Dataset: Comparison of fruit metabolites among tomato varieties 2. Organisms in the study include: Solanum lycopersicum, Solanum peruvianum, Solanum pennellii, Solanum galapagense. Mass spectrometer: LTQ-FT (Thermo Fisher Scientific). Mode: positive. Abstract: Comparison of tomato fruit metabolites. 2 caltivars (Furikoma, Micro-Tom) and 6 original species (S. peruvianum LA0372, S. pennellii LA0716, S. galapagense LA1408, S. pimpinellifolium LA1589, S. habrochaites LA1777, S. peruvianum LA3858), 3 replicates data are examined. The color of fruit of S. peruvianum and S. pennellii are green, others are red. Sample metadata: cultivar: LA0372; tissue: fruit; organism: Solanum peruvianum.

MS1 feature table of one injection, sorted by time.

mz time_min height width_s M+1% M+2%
311.992 1.68 1.9e4 25 - -
269.948 1.68 1.8e4 42 - -
1139.660 1.68 1.4e4 85 - -
625.280 1.68 8.6e3 44 - -
811.313 1.68 3.7e3 13 - -
309.988 1.71 3.8e3 45 - -
810.467 1.74 6.4e3 18 - -
821.913 1.79 9.3e3 48 - -
553.587 1.82 7.7e3 32 - -
1080.560 1.85 7.0e3 18 - -
548.273 1.85 5.3e3 15 - -
1217.511 1.85 5.2e3 8 - -
541.283 1.88 8.5e3 22 - -
236.181 1.88 4.4e3 12 - -
307.991 1.88 4.3e3 13 - -
1119.737 1.91 7.6e3 24 - -
812.923 1.91 7.0e3 33 - -
1360.764 1.91 5.5e3 14 - -
266.957 1.91 5.5e3 10 - -
1123.641 1.91 5.3e3 8 - -
311.998 1.96 8.8e3 20 - -
359.743 1.96 8.1e3 35 - -
609.291 2.05 6.3e4 12 - -
311.002 2.05 6.0e4 54 - -
553.264 2.05 3.9e4 60 - -
313.993 2.05 1.9e4 57 - -
415.449 2.05 1.7e4 12 - -
415.199 2.05 1.6e4 40 - -
1361.266 2.05 1.5e4 24 - -
553.932 2.05 1.3e4 42 - -
818.394 2.05 7.1e3 32 - -
811.886 2.05 4.6e3 22 - -
308.041 2.05 3.0e3 10 - -
359.751 2.10 9.8e3 38 - -
579.271 2.10 5.9e3 37 - -
553.253 2.10 5.2e3 28 - -
267.951 2.13 4.7e4 10 - -
1118.734 2.13 1.1e4 27 - -
1361.776 2.13 8.5e3 38 - -
1080.895 2.13 7.1e3 24 - -
265.954 2.16 5.0e4 25 - -
541.282 2.16 7.3e3 13 - -
553.924 2.16 4.9e3 10 - -
1217.506 2.19 5.1e3 33 - -
611.301 2.21 4.3e3 22 - -
378.038 2.24 6.0e4 12 - -
810.467 2.24 4.6e3 15 - -
309.005 2.27 4.6e4 10 - -
1114.573 2.30 9.4e3 8 - -
267.951 2.32 4.7e4 10 - -
377.042 2.32 8.5e3 22 - -
1219.568 2.32 6.3e3 22 - -
812.925 2.32 5.9e3 18 - -
307.991 2.35 3.4e3 15 - -
379.040 2.38 1.0e4 48 - -
376.034 2.38 7.8e3 23 - -
1114.561 2.41 1.1e4 12 - -
1080.562 2.41 8.2e3 38 98 -
269.811 2.41 7.7e3 25 - -
539.622 2.43 1.1e4 43 - -
579.270 2.43 7.5e3 15 - -
810.346 2.43 6.0e3 52 - -
378.036 2.46 5.6e4 13 - -
215.848 2.46 6.2e3 30 - -
1217.567 2.49 2.8e4 153 - -
1124.690 2.49 2.5e4 212 - -
359.745 2.49 9.7e3 15 - -
1102.667 2.49 9.4e3 10 40 -
843.459 2.49 8.8e3 22 - -
309.001 2.49 8.3e3 32 - -
269.943 2.49 4.6e3 13 - -
153.999 2.55 3.0e3 17 - -
267.951 2.57 5.4e4 35 - -
236.184 2.60 3.4e4 39 - -
269.949 2.66 1.2e4 10 - -
359.750 2.66 1.0e4 33 - -
541.281 2.66 9.4e3 13 - -
269.808 2.66 8.1e3 57 - -
539.630 2.66 7.0e3 13 - -
1217.510 2.66 5.0e3 25 - -
553.266 2.69 2.9e4 22 - -
1361.269 2.69 1.1e4 33 - -
235.183 2.71 1.3e4 8 - -
269.948 2.74 1.8e4 7 - -
625.279 2.74 9.0e3 57 - -
609.242 2.74 8.2e3 30 - -
359.750 2.74 8.2e3 33 - -
834.916 2.77 1.2e4 52 - -
1361.288 2.77 7.1e3 28 - -
378.031 2.77 6.9e3 15 - -
571.331 2.77 5.5e3 22 - -
265.951 2.77 5.4e3 23 - -
267.948 2.77 4.8e3 15 - -
307.991 2.77 4.5e3 17 - -
579.271 2.80 6.0e3 20 - -
1102.716 2.85 3.3e4 30 - -
1361.757 2.85 5.0e3 12 - -
378.036 2.88 6.0e4 85 - -
311.002 2.88 5.0e4 32 - -
1361.797 2.88 6.1e3 15 - -
